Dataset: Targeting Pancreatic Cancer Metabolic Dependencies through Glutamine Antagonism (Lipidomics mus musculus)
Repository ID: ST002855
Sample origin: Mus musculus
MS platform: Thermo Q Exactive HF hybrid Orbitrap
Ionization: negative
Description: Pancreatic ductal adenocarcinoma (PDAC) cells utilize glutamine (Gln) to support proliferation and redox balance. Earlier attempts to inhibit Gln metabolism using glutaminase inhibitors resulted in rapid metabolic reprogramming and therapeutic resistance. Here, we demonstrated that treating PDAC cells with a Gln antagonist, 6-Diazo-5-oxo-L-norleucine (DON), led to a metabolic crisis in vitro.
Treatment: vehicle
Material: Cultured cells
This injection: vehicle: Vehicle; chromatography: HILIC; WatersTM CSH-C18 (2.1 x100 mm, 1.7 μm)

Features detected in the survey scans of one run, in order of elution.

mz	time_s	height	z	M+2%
1000.8321	863	5.3e4	1	-
858.5846	863	4.6e4	1	-
842.5582	863	4.2e4	1	-
806.0248	863	3.4e4	-	-
940.5876	863	3.3e4	1	-
658.4001	863	3.2e4	1	-
1036.6068	863	3.1e4	1	-
637.5050	863	3.1e4	-	-
875.5750	863	3.1e4	1	-
730.6290	863	3.0e4	-	-
902.5892	863	3.0e4	-	-
862.5270	863	2.9e4	-	-
944.5748	863	2.8e4	1	51
957.5786	863	2.3e4	-	-
605.4791	863	2.0e4	-	-
494.2214	863	1.9e4	-	-
930.5594	863	1.8e4	-	-
685.4367	863	1.7e4	-	-
1022.5911	863	1.6e4	-	-
481.4262	863	1.2e4	-	-
691.5374	863	1.0e4	-	-
893.5674	863	9.7e3	-	-
702.4095	863	7.6e3	-	-
842.6284	865	6.0e4	1	-
1577.2292	865	4.3e4	-	-
744.4558	865	3.8e4	-	-
848.6390	865	3.8e4	-	-
612.3945	865	3.0e4	-	-
521.3696	865	2.3e4	-	-
848.5554	865	2.1e4	-	-
353.2161	865	1.9e4	-	-
862.6188	865	1.6e4	-	-
579.4116	865	1.4e4	-	-
521.2753	865	1.3e4	-	-
441.2873	865	1.3e4	-	-
731.4417	865	1.3e4	-	-
583.3527	865	1.1e4	-	-
459.3268	865	1.0e4	-	-
351.1811	865	8.7e3	-	-
840.6123	867	5.7e4	1	-
994.6353	867	5.2e4	1	-
792.5560	867	5.0e4	-	-
915.6068	867	4.9e4	1	-
936.6322	867	4.8e4	-	-
980.6196	867	4.5e4	1	-
888.5900	867	4.3e4	-	-
756.5916	867	4.2e4	-	-
868.6436	867	3.4e4	-	-
837.5377	867	3.0e4	-	-
866.6285	867	2.6e4	1	-
393.2951	867	2.6e4	-	-
988.6181	867	2.2e4	-	-
627.5321	867	1.9e4	-	-
1161.7353	867	1.7e4	1	-
820.5482	867	1.6e4	-	-
1054.8792	867	1.5e4	-	-
860.5791	868	5.4e4	-	-
610.5418	868	5.2e4	-	-
850.5574	868	3.1e4	1	-
891.5576	868	2.6e4	-	-
726.9006	868	6.3e3	-	-
884.6398	869	1.4e4	-	-
947.5444	869	1.4e4	-	-
434.9810	869	1.1e4	-	-
409.2910	869	7.1e3	-	-
850.5200	870	5.4e4	-	-
858.5184	870	4.5e4	-	-
914.5513	870	4.0e4	-	-
687.5345	870	3.7e4	-	-
760.4832	870	3.5e4	-	-
836.5275	870	2.9e4	-	-
739.5495	870	2.5e4	-	-
843.4658	870	1.9e4	-	-
922.6547	870	1.7e4	-	-
561.3034	870	1.7e4	-	-
821.6425	870	9.0e3	-	-
559.3079	870	6.5e3	-	-
659.5477	872	5.1e4	1	-
858.5632	872	4.5e4	1	-
856.6091	872	2.7e4	-	-
729.5538	872	2.7e4	-	-
764.5605	872	2.4e4	-	-
844.5496	872	9.0e3	-	-
507.1466	872	8.8e3	-	-
529.2733	872	7.5e3	-	-
510.3458	872	6.8e3	-	-
374.9921	872	6.4e3	-	-
811.5227	874	5.6e4	1	-
784.5043	874	3.7e4	-	-
789.5415	874	2.8e4	-	-
890.5515	874	2.7e4	-	-
794.5328	874	2.6e4	1	-
876.5360	874	2.4e4	-	-
903.6353	874	1.2e4	-	-
972.5535	874	1.1e4	-	-
487.2264	874	1.1e4	-	-
501.2422	874	1.0e4	-	-
894.6551	874	9.2e3	-	-
440.9979	874	8.4e3	-	-
682.5116	874	7.5e3	-	-
790.4794	874	7.3e3	-	-
685.5630	875	2.3e4	1	-
852.5351	876	5.0e4	1	-
938.6474	876	1.4e4	-	-
619.4947	876	1.1e4	-	-
713.5492	876	9.2e3	-	-
803.6291	878	6.6e4	-	-
899.6477	878	6.5e4	1	-
860.5339	878	5.5e4	-	-
842.5071	878	3.3e4	1	-
934.5394	878	3.0e4	-	-
948.5545	878	2.6e4	-	-
447.3499	878	2.5e4	-	-
748.4324	878	1.8e4	-	-
1454.0931	878	1.6e4	-	-
534.4093	878	1.2e4	-	-
373.2778	878	9.1e3	-	-
801.6045	878	8.2e3	-	-
375.1787	878	7.7e3	-	-
582.5300	878	7.1e3	-	-
892.5666	879	6.2e4	1	-
796.5473	879	5.2e4	1	-
786.5201	879	5.2e4	-	-
791.5563	879	5.0e4	-	-
878.5508	879	3.1e4	-	-
848.5969	879	2.8e4	-	-
393.2934	879	2.8e4	-	-
745.4580	879	2.6e4	-	-
730.4400	879	2.4e4	-	-
974.5693	879	1.6e4	-	-
796.5985	879	1.3e4	-	-
868.5228	879	1.2e4	-	-
466.3278	879	1.2e4	-	-
700.4474	879	8.7e3	-	-
683.4238	879	8.7e3	-	-
404.3101	879	7.6e3	-	-
845.6314	881	6.9e4	-	-
996.6142	881	6.5e4	1	-
904.5823	881	6.5e4	1	38
931.6020	881	6.4e4	1	-
937.6639	881	5.6e4	1	-
772.5867	881	5.5e4	1	-
875.6140	881	4.7e4	1	-
922.6551	881	4.0e4	-	-
1004.6129	881	3.9e4	-	-
940.6267	881	3.7e4	1	-
880.6441	881	3.0e4	-	-
684.4346	881	2.5e4	-	-
1033.6817	881	2.1e4	-	-
907.5566	881	2.0e4	-	-
1019.6673	881	1.9e4	-	-
982.5992	881	1.8e4	-	-
957.6161	881	1.6e4	-	-
726.4817	881	1.5e4	-	-
697.4397	881	1.5e4	-	-
1036.6478	881	1.3e4	-	-
698.9115	881	1.3e4	-	-
560.2481	881	1.1e4	-	-
505.5770	881	7.8e3	-	-
583.3529	881	6.4e3	-	-
1163.7518	883	5.8e4	1	24
601.4609	883	5.4e4	1	29
738.5450	883	5.2e4	-	-
687.5205	883	2.1e4	-	-
769.6233	883	1.8e4	-	-
738.3460	883	1.7e4	-	-
877.6628	883	1.1e4	-	-
567.3912	883	8.9e3	-	-
911.6481	884	4.2e4	1	-
715.5486	884	4.0e4	-	-
1007.6669	884	2.2e4	1	-
704.5118	884	1.5e4	-	-
1185.7338	884	1.3e4	-	-
612.5576	884	1.0e4	-	-
720.4113	884	9.3e3	-	-
841.6061	884	6.4e3	-	-
654.4956	885	4.5e4	1	-
906.6815	885	1.9e4	1	-
703.5119	885	1.1e4	-	-
627.4767	887	6.2e4	1	26
776.5611	887	4.7e4	-	-
1191.2823	887	4.7e4	1	68
900.6323	887	3.0e4	1	-
794.5858	887	2.0e4	-	-
1138.7393	887	1.3e4	-	-
1190.2816	888	3.6e4	-	-
747.4304	888	2.6e4	-	-
740.5611	889	5.6e4	1	-
880.6445	889	2.5e4	1	-
1189.7679	889	1.4e4	-	-
466.3026	889	8.6e3	-	-
448.2741	889	7.0e3	-	-
370.2445	889	6.3e3	-	-
894.5464	890	6.9e4	1	-
854.6290	890	4.7e4	1	-
834.5641	890	2.7e4	-	-
852.5745	890	2.5e4	1	-
445.2217	890	2.2e4	-	-
472.2404	890	1.9e4	-	-
670.5749	890	1.1e4	-	-
